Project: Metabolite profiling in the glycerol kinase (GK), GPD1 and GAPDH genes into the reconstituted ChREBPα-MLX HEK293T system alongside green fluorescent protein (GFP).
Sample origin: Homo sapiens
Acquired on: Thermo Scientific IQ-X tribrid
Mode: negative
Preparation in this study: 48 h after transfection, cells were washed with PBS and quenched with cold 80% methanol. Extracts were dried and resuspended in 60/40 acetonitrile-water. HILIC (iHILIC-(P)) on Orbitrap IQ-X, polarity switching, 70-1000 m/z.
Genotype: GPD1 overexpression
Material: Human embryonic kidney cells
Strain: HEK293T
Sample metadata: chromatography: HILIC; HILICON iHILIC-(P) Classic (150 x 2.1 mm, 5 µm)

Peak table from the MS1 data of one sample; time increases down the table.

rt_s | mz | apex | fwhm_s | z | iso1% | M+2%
373 | 422.177 | 3.3e4 | 10 | - | - | -
373 | 230.078 | 3.2e4 | 12 | - | - | -
373 | 107.035 | 3.0e4 | 13 | - | - | -
373 | 269.088 | 2.7e4 | 7 | - | - | -
373 | 207.978 | 2.6e4 | 9 | - | - | -
373 | 168.989 | 2.2e4 | 14 | - | - | -
373 | 132.900 | 2.1e4 | 15 | - | - | -
373 | 700.190 | 2.0e4 | 12 | - | - | -
373 | 100.971 | 1.8e4 | 17 | - | - | -
373 | 243.087 | 1.6e4 | 15 | - | - | -
373 | 137.892 | 1.6e4 | 13 | - | - | -
373 | 238.109 | 1.5e4 | 9 | - | - | -
373 | 116.900 | 1.4e4 | 16 | - | - | -
373 | 83.014 | 1.4e4 | 12 | - | - | -
374 | 209.066 | 1.7e5 | 7 | - | - | -
374 | 94.925 | 1.7e5 | 13 | - | - | -
374 | 193.013 | 1.4e5 | 7 | - | - | -
374 | 88.004 | 1.2e5 | 14 | - | - | -
374 | 114.031 | 1.2e5 | 9 | - | - | -
374 | 85.029 | 8.8e4 | 12 | - | - | -
374 | 126.998 | 8.1e4 | 14 | - | - | -
374 | 126.905 | 8.0e4 | 16 | - | - | -
374 | 115.040 | 7.2e4 | 14 | - | - | -
374 | 110.097 | 7.0e4 | 12 | - | - | -
374 | 290.775 | 5.7e4 | 12 | - | - | -
374 | 195.010 | 5.7e4 | 7 | - | - | -
374 | 98.025 | 5.6e4 | 16 | - | - | -
374 | 73.029 | 4.8e4 | 13 | - | - | -
374 | 140.010 | 4.4e4 | 7 | - | - | -
374 | 212.023 | 4.4e4 | 7 | - | - | -
374 | 95.014 | 4.0e4 | 12 | - | - | -
374 | 302.066 | 4.0e4 | 16 | - | - | -
374 | 150.033 | 3.8e4 | 13 | - | - | -
374 | 99.926 | 3.6e4 | 9 | - | - | -
374 | 290.088 | 3.4e4 | 7 | - | - | -
374 | 202.083 | 3.2e4 | 7 | - | - | -
374 | 158.034 | 3.2e4 | 7 | - | - | -
374 | 215.869 | 2.9e4 | 10 | - | - | -
374 | 217.046 | 2.9e4 | 10 | - | - | -
374 | 117.056 | 2.8e4 | 13 | - | - | -
374 | 214.201 | 2.8e4 | 10 | - | - | -
374 | 206.013 | 2.8e4 | 6 | - | - | -
374 | 112.015 | 2.6e4 | 17 | - | - | -
374 | 129.032 | 2.5e4 | 13 | - | - | -
374 | 187.042 | 2.4e4 | 12 | - | - | -
374 | 217.049 | 2.1e4 | 10 | - | - | -
374 | 137.024 | 2.1e4 | 13 | - | - | -
374 | 233.068 | 1.9e4 | 10 | - | - | -
374 | 186.077 | 1.7e4 | 12 | - | - | -
374 | 184.061 | 1.7e4 | 15 | - | - | -
374 | 254.080 | 1.7e4 | 15 | - | - | -
374 | 239.140 | 1.5e4 | 15 | - | - | -
374 | 471.079 | 1.5e4 | 13 | - | - | -
374 | 203.092 | 1.3e4 | 16 | - | - | -
374 | 89.247 | 1.3e4 | 14 | - | - | -
375 | 259.130 | 2.0e5 | 7 | 1 | 6 | -
375 | 126.031 | 1.9e5 | 10 | - | - | -
375 | 116.035 | 1.9e5 | 17 | - | - | -
375 | 275.070 | 1.7e5 | 7 | 1 | 15 | -
375 | 162.982 | 1.7e5 | 19 | - | - | -
375 | 118.992 | 1.7e5 | 17 | - | - | -
375 | 288.778 | 1.7e5 | 13 | - | - | -
375 | 178.051 | 1.3e5 | 30 | - | - | -
375 | 319.006 | 1.2e5 | 7 | - | - | -
375 | 133.052 | 1.2e5 | 27 | - | - | -
375 | 74.025 | 1.1e5 | 16 | - | - | -
375 | 361.007 | 1.0e5 | 9 | 1 | 15 | -
375 | 205.052 | 1.0e5 | 10 | - | - | -
375 | 158.082 | 9.3e4 | 13 | - | - | -
375 | 282.033 | 8.7e4 | 7 | - | - | -
375 | 85.004 | 8.5e4 | 14 | - | - | -
375 | 205.083 | 7.6e4 | 9 | - | - | -
375 | 246.109 | 7.2e4 | 7 | - | - | -
375 | 72.943 | 6.9e4 | 18 | - | - | -
375 | 262.061 | 6.3e4 | 14 | - | - | -
375 | 240.087 | 6.1e4 | 6 | - | - | -
375 | 321.003 | 5.4e4 | 6 | - | - | -
375 | 197.093 | 4.8e4 | 10 | - | - | -
375 | 204.087 | 4.7e4 | 7 | - | - | -
375 | 84.009 | 4.3e4 | 16 | - | - | -
375 | 128.892 | 4.2e4 | 15 | - | - | -
375 | 195.976 | 3.7e4 | 6 | - | - | -
375 | 156.030 | 3.7e4 | 12 | - | - | -
375 | 231.080 | 3.6e4 | 6 | - | - | -
375 | 178.054 | 3.6e4 | 7 | - | - | -
375 | 99.045 | 3.3e4 | 14 | - | - | -
375 | 318.010 | 3.3e4 | 7 | - | - | -
375 | 166.009 | 3.2e4 | 16 | - | - | -
375 | 267.072 | 3.1e4 | 7 | - | - | -
375 | 241.029 | 3.1e4 | 9 | - | - | -
375 | 360.010 | 3.0e4 | 9 | - | - | -
375 | 204.056 | 2.8e4 | 10 | - | - | -
375 | 173.045 | 2.7e4 | 13 | - | - | -
375 | 150.023 | 2.6e4 | 16 | - | - | -
375 | 115.004 | 2.6e4 | 9 | - | - | -
375 | 264.059 | 2.4e4 | 12 | - | - | -
375 | 172.061 | 2.3e4 | 9 | - | - | -
375 | 220.065 | 2.3e4 | 6 | - | - | -
375 | 279.039 | 2.2e4 | 13 | - | - | -
375 | 122.025 | 2.2e4 | 13 | - | - | -
